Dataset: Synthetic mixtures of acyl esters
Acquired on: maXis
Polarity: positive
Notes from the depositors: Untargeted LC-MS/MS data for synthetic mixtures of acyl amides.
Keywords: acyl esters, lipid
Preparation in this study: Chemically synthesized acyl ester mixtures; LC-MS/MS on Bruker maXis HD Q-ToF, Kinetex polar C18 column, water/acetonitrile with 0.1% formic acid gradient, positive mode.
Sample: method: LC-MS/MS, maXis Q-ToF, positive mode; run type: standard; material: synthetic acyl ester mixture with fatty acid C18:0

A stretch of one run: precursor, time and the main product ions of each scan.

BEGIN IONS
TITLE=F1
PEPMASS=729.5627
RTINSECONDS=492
145.099 3
201.163 3
215.176 2
289.219 2
310.311 11
311.308 3
337.248 7
338.255 2
355.253 4
357.279 6
358.279 3
399.326 7
400.327 3
411.325 25
412.329 12
726.594 2
729.565 100
END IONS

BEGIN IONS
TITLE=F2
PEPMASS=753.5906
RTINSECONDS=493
469.330 49
470.331 14
487.334 5
750.554 4
751.526 5
751.605 3
753.594 100
END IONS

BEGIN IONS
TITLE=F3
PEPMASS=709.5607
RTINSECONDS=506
707.497 3
707.568 3
709.561 100
END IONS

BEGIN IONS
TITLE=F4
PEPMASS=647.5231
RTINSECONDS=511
321.231 5
361.269 14
362.274 9
363.254 10
364.252 6
449.362 8
463.375 6
491.404 4
492.411 5
603.488 4
644.527 11
645.540 55
647.523 100
END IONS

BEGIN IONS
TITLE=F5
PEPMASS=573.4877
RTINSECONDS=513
237.110 3
532.448 3
573.488 100
END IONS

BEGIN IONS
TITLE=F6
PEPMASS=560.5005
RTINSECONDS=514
245.228 5
263.236 8
276.224 3
280.262 5
310.312 21
560.501 100
END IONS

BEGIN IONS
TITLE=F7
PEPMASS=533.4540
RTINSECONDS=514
149.129 5
219.209 9
237.217 5
491.412 6
531.389 100
533.454 67
END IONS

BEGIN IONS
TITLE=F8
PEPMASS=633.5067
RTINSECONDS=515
349.236 11
366.367 4
396.383 4
421.332 6
489.398 10
490.386 5
591.454 5
631.531 12
631.588 4
633.509 100
END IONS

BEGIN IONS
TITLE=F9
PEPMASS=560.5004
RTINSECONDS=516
149.131 3
151.147 3
163.144 6
245.225 9
263.235 4
276.234 3
280.260 3
282.278 3
310.305 3
560.503 100
END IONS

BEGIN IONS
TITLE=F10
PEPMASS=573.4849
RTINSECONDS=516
572.495 9
573.407 8
573.485 100
END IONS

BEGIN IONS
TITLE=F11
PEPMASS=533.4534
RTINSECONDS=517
254.246 10
272.259 5
531.385 98
533.453 100
END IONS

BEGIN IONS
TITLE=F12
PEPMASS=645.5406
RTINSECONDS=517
359.255 9
361.272 20
362.271 9
363.280 4
643.523 14
645.544 100
END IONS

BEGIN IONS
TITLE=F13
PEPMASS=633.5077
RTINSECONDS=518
307.183 5
349.231 11
350.240 6
449.364 9
591.462 4
631.521 4
633.508 100
END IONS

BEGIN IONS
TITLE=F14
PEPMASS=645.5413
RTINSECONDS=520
359.253 5
361.270 40
362.273 13
363.284 7
643.527 7
645.545 100
END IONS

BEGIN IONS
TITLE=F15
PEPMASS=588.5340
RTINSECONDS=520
304.258 8
305.264 7
324.322 4
586.512 4
588.533 100
END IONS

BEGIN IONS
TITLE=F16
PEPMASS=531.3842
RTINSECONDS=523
529.378 5
531.387 100
END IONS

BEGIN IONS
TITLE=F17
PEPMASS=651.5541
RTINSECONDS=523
648.556 12
649.444 10
649.554 8
651.554 100
END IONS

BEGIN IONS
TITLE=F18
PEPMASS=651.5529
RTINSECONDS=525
648.563 7
649.452 17
649.543 5
651.555 100
END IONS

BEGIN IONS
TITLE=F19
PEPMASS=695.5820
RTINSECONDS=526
409.298 6
693.476 17
693.562 25
695.579 100
END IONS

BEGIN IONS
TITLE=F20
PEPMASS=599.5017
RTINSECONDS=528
345.275 12
346.279 4
599.501 100
END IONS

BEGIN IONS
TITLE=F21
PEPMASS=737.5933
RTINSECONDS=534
453.319 48
454.323 12
455.324 5
737.589 100
END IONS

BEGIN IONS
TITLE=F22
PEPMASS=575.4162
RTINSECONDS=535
290.241 8
310.312 19
324.292 13
324.324 21
342.339 5
575.413 100
END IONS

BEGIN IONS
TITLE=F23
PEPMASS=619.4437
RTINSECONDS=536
197.128 8
350.338 5
352.358 20
364.358 9
616.559 9
617.503 6
617.566 6
619.442 100
END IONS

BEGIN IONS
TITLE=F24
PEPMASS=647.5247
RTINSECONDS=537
311.294 11
321.240 5
363.251 17
449.355 12
645.541 13
647.525 100
END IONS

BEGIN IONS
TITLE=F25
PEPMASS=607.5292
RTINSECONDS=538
322.310 4
324.331 5
327.223 4
329.240 3
338.338 5
352.356 5
356.340 3
605.425 25
607.528 100
END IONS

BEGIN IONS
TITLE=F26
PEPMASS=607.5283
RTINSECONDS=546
322.310 9
324.320 3
338.340 5
352.354 6
370.367 4
605.422 24
607.528 100
END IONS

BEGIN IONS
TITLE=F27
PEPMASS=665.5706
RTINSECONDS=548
662.552 5
663.463 29
665.570 100
END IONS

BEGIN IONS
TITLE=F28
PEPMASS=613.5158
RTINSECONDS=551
345.276 14
346.277 4
571.469 4
613.517 100
END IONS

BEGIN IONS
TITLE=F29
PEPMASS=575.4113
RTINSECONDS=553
247.241 6
265.249 7
296.296 5
324.288 16
575.411 100
END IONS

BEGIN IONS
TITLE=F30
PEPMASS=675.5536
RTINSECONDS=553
391.277 6
463.372 5
477.394 5
478.404 2
491.415 2
505.419 4
675.552 100
END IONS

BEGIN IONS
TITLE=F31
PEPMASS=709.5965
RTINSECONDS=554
253.101 3
423.319 6
707.493 16
707.580 12
709.593 100
END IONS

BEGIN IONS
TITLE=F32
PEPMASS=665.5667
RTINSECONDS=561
329.240 1
378.272 1
394.403 2
395.403 1
662.540 4
663.467 4
663.543 2
665.567 100
END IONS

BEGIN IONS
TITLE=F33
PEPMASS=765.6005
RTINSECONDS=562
441.294 16
442.298 6
629.545 31
630.552 20
765.597 100
END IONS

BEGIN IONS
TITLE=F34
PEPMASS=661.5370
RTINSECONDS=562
311.291 8
341.245 7
377.263 31
378.261 9
394.402 33
395.407 6
449.359 6
661.538 100
END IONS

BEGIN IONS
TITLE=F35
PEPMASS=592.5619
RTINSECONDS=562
156.135 8
263.237 4
308.293 100
309.299 26
310.279 5
310.309 47
311.310 8
324.326 10
338.336 14
589.428 16
589.532 9
590.433 13
590.505 5
590.543 7
END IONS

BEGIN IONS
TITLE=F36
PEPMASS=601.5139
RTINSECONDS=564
277.208 4
281.140 2
318.275 3
347.292 12
348.290 4
559.471 3
601.516 100
END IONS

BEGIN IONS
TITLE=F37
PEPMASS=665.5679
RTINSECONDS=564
394.401 14
395.410 4
661.543 2
662.538 6
663.466 14
663.540 6
665.567 100
END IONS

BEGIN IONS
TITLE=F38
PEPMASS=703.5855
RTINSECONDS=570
547.467 18
561.488 15
701.568 5
703.586 100
END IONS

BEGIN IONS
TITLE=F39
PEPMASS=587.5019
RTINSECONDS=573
282.280 4
304.264 3
305.245 3
308.296 6
587.501 100
END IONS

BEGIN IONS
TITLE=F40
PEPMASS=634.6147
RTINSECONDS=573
156.134 3
184.171 3
198.186 6
212.200 4
224.200 3
266.245 3
350.342 100
351.347 20
352.353 12
354.370 3
631.582 6
END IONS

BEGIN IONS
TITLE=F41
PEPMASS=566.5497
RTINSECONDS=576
156.137 2
163.149 2
167.141 2
219.211 2
265.252 12
266.253 3
281.290 3
282.279 85
283.283 17
284.283 3
300.289 100
301.293 20
302.291 3
310.309 3
327.335 2
566.554 10
END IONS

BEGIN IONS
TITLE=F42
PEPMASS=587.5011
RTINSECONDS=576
238.221 3
304.261 5
305.239 6
308.294 22
587.502 100
END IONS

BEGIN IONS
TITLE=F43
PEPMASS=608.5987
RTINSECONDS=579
149.130 4
163.148 4
175.150 7
179.139 5
245.223 9
246.229 4
263.235 10
310.311 4
322.311 4
323.313 5
324.329 62
325.327 6
326.332 4
328.328 5
342.337 100
343.340 17
344.340 5
605.419 8
606.426 4
608.601 11
END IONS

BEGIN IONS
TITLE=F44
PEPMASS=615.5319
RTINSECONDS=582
330.274 9
331.279 6
332.299 6
347.289 13
573.497 5
615.532 100
END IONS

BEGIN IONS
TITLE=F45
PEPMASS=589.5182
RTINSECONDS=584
163.148 3
181.160 3
247.239 3
265.249 8
304.261 6
308.291 6
547.461 4
587.499 5
589.519 100
END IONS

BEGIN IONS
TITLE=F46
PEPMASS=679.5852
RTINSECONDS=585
676.556 19
677.478 15
677.554 5
679.584 100
END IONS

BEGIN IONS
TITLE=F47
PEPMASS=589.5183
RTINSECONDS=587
149.130 4
163.150 3
167.144 3
247.242 7
265.252 8
282.276 9
283.268 4
304.256 13
305.256 5
310.304 3
547.477 3
587.496 4
589.523 100
END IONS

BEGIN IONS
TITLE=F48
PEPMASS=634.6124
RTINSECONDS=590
151.147 2
156.139 3
161.131 3
170.151 4
179.177 3
184.168 3
198.182 3
212.200 3
224.198 3
226.217 5
240.227 3
245.220 5
263.233 3
264.239 3
267.247 3
268.260 5
350.340 100
351.343 33
352.321 3
352.349 4
382.400 3
631.569 2
END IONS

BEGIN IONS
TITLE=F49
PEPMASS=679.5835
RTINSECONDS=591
676.550 2
677.482 4
677.559 2
679.582 100
END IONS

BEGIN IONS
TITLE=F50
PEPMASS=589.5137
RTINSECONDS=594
547.459 4
589.516 100
END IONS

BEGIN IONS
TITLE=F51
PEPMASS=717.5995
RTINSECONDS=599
547.470 11
561.487 14
562.495 4
717.601 100
END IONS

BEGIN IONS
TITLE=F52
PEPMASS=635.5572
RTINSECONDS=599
350.333 3
352.357 4
633.452 35
635.561 100
END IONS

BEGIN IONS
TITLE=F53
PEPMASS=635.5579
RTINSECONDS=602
352.352 3
633.451 22
635.561 100
END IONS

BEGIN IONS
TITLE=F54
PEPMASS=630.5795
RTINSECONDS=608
346.306 5
627.527 5
628.541 4
630.580 100
END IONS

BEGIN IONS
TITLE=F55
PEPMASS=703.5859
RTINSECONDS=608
195.098 3
419.320 8
491.411 4
505.434 5
701.568 5
703.586 100
END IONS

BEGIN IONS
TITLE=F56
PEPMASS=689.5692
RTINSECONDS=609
405.296 18
406.306 4
687.587 8
689.569 100
END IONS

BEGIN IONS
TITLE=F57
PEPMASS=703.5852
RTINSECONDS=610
419.308 7
449.358 2
491.403 6
492.409 3
505.415 2
701.562 3
703.585 100
END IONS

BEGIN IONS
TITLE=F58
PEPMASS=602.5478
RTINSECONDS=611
181.083 3
267.118 3
296.296 5
318.278 4
602.550 100
END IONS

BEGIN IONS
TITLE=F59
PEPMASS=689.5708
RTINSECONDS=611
405.300 18
406.302 5
687.506 5
687.593 9
689.573 100
END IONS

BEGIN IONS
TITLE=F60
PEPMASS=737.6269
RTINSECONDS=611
451.343 4
735.531 4
735.609 21
737.627 100
END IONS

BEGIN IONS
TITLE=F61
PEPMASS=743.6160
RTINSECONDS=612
181.080 5
459.342 25
587.499 19
588.504 11
740.643 6
743.618 100
END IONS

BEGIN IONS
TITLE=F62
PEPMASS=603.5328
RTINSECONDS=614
247.239 3
308.295 10
318.279 4
561.490 3
603.533 100
END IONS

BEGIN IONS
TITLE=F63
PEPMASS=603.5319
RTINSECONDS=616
308.295 4
347.289 2
348.292 3
561.485 3
603.535 100
END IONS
